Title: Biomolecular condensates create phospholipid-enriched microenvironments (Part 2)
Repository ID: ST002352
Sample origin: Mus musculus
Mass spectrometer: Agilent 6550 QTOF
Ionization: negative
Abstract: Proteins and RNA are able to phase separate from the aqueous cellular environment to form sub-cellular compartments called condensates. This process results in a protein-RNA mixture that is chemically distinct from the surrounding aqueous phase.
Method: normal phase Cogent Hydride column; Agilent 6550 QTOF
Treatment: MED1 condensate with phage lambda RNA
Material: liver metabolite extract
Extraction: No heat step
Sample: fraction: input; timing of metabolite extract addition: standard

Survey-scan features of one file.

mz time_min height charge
381.906 18.42 3.3e4 -
310.902 18.42 2.6e4 -
288.951 18.67 2.4e4 -
357.029 18.87 3.1e4 -
76.970 19.07 3.5e4 -
174.956 19.09 3.1e4 -
145.540 19.12 3.5e4 -
173.958 19.14 2.8e4 -
123.013 19.20 3.4e4 -
198.955 19.60 2.6e4 -
289.539 19.91 2.9e4 -
473.035 20.33 4.2e4 -
174.955 20.47 2.5e4 -
289.443 20.61 3.4e4 -
491.045 20.67 3.2e4 -
156.003 21.04 2.4e4 -
42.999 21.15 2.4e4 -
293.892 21.75 2.6e4 -
145.540 21.83 2.4e4 -
194.906 21.85 2.9e4 -
491.045 22.03 2.2e4 -
248.939 22.09 2.2e4 -
407.940 22.18 2.0e4 -
289.951 22.26 2.0e4 -
289.277 22.29 3.0e4 -
440.382 22.67 1.6e4 -
344.939 22.67 1.6e4 -
293.892 22.79 3.6e4 -
311.903 22.79 2.4e4 -
492.869 22.79 1.4e4 -
428.382 22.79 1.3e4 -
174.956 22.81 4.2e4 -
384.901 22.81 1.2e4 -
649.823 22.82 2.0e4 -
542.855 22.82 1.6e4 -
480.877 22.82 1.1e4 -
457.881 22.82 1.0e4 -
583.849 22.82 1.0e4 -
275.936 22.84 2.7e4 -
546.847 22.84 2.3e4 -
381.977 22.84 1.9e4 -
261.919 22.84 1.2e4 -
596.843 22.84 1.1e4 -
388.894 22.84 1.1e4 -
585.862 22.84 1.1e4 -
769.809 22.86 2.1e4 -
277.932 22.86 2.1e4 -
553.863 22.86 1.8e4 -
306.909 22.86 1.6e4 -
449.885 22.86 1.5e4 -
814.810 22.86 1.4e4 -
663.839 22.86 1.4e4 -
771.806 22.86 1.3e4 -
751.802 22.86 1.3e4 -
397.911 22.86 1.3e4 -
616.880 22.86 1.2e4 -
366.391 22.86 1.0e4 -
604.862 22.87 2.5e4 -
353.910 22.87 2.4e4 -
794.807 22.87 2.0e4 -
465.873 22.87 1.6e4 -
426.902 22.87 1.5e4 -
575.874 22.87 1.5e4 -
422.951 22.87 1.1e4 -
577.871 22.87 1.1e4 -
644.836 22.87 8.5e3 -
453.892 22.89 3.3e4 -
285.989 22.89 2.9e4 -
605.861 22.89 2.4e4 -
363.897 22.89 2.0e4 -
680.846 22.89 1.6e4 1
443.873 22.89 1.2e4 -
428.885 22.89 1.0e4 -
693.828 22.91 3.9e4 -
365.930 22.91 3.8e4 -
248.939 22.91 3.1e4 -
407.940 22.91 3.0e4 -
487.878 22.91 2.9e4 -
706.843 22.91 2.4e4 -
558.863 22.91 2.3e4 -
278.929 22.91 2.3e4 -
510.877 22.91 2.1e4 -
375.396 22.91 1.8e4 -
614.853 22.91 1.6e4 -
605.348 22.91 1.6e4 -
657.335 22.91 1.4e4 2
531.357 22.91 1.3e4 2
410.935 22.91 1.3e4 -
810.816 22.91 1.2e4 1
449.909 22.91 1.2e4 -
709.322 22.91 1.2e4 -
704.846 22.91 1.1e4 -
155.948 22.91 1.0e4 -
718.828 22.91 8.9e3 -
466.870 22.92 2.2e4 -
560.864 22.92 2.2e4 -
797.802 22.92 1.9e4 -
509.879 22.92 1.8e4 -
564.856 22.92 1.7e4 1
410.884 22.92 1.5e4 -
662.837 22.92 1.4e4 -
448.891 22.92 1.3e4 -
661.839 22.92 1.1e4 -
481.888 22.92 9.8e3 -
635.836 22.92 9.7e3 -
582.849 22.92 9.4e3 2
540.362 22.92 9.1e3 2
419.378 22.92 8.6e3 -
274.970 22.92 7.1e3 -
602.869 22.94 4.7e4 -
173.958 22.94 4.5e4 -
405.904 22.94 2.8e4 -
285.961 22.94 2.1e4 -
705.845 22.94 2.0e4 -
392.929 22.94 1.9e4 -
339.899 22.94 1.8e4 -
650.824 22.94 1.3e4 -
592.850 22.94 1.2e4 -
418.378 22.94 1.2e4 -
596.344 22.94 9.8e3 -
353.393 22.94 8.6e3 -
761.810 22.94 8.2e3 -
426.386 22.94 7.4e3 -
260.956 22.96 4.5e4 -
665.835 22.96 3.7e4 -
648.823 22.96 3.6e4 -
361.899 22.96 3.2e4 -
647.826 22.96 3.2e4 -
646.829 22.96 1.4e4 -
518.852 22.96 1.3e4 -
488.375 22.96 9.2e3 -
508.380 22.96 7.9e3 -
561.861 22.97 4.5e4 -
666.832 22.97 4.0e4 1
363.933 22.97 3.6e4 -
796.803 22.97 3.1e4 -
690.834 22.97 2.9e4 -
383.904 22.97 2.7e4 -
770.806 22.97 2.1e4 -
501.374 22.97 2.0e4 2
395.870 22.97 1.7e4 -
366.891 22.97 1.4e4 -
544.356 22.97 1.3e4 -
606.347 22.97 1.2e4 -
377.911 22.97 9.3e3 -
560.368 22.97 9.1e3 -
634.838 22.97 9.1e3 -
524.891 22.97 8.7e3 -
554.865 22.97 8.7e3 -
584.852 22.97 8.3e3 -
644.337 22.97 7.4e3 -
467.908 22.97 7.3e3 -
109.997 22.97 6.9e3 -
378.913 22.99 4.4e4 -
168.964 22.99 3.3e4 -
294.890 22.99 2.8e4 -
366.928 22.99 2.6e4 -
694.827 22.99 2.5e4 -
375.903 22.99 2.1e4 -
437.932 22.99 2.0e4 -
613.853 22.99 1.7e4 -
438.882 22.99 1.6e4 -
449.387 22.99 1.6e4 -
798.802 22.99 1.6e4 -
488.876 22.99 1.5e4 -
600.874 22.99 1.5e4 -
397.912 22.99 1.4e4 -
478.872 22.99 1.4e4 -
304.963 22.99 1.3e4 -
491.870 22.99 1.2e4 -
899.778 22.99 1.2e4 -
656.338 22.99 8.8e3 -
783.820 22.99 8.5e3 -
568.856 22.99 7.9e3 -
648.331 22.99 7.8e3 -
617.881 22.99 7.5e3 -
747.811 22.99 7.1e3 -
541.861 22.99 6.3e3 -
601.872 23.00 4.0e4 -
795.805 23.00 3.4e4 -
563.858 23.00 3.0e4 -
576.872 23.00 2.1e4 -
479.872 23.00 2.0e4 -
709.835 23.00 1.9e4 -
570.845 23.00 1.8e4 1
552.863 23.00 1.8e4 -
708.835 23.00 1.7e4 -
557.865 23.00 1.6e4 -
569.848 23.00 1.5e4 -
291.948 23.00 1.5e4 -
508.881 23.00 1.3e4 -
812.811 23.00 1.3e4 -
768.811 23.00 1.3e4 -
502.883 23.00 1.1e4 -
674.822 23.00 1.1e4 -
696.824 23.00 1.1e4 -
530.875 23.00 1.1e4 -
772.805 23.00 1.0e4 -
717.826 23.00 9.5e3 -
547.851 23.00 9.0e3 -
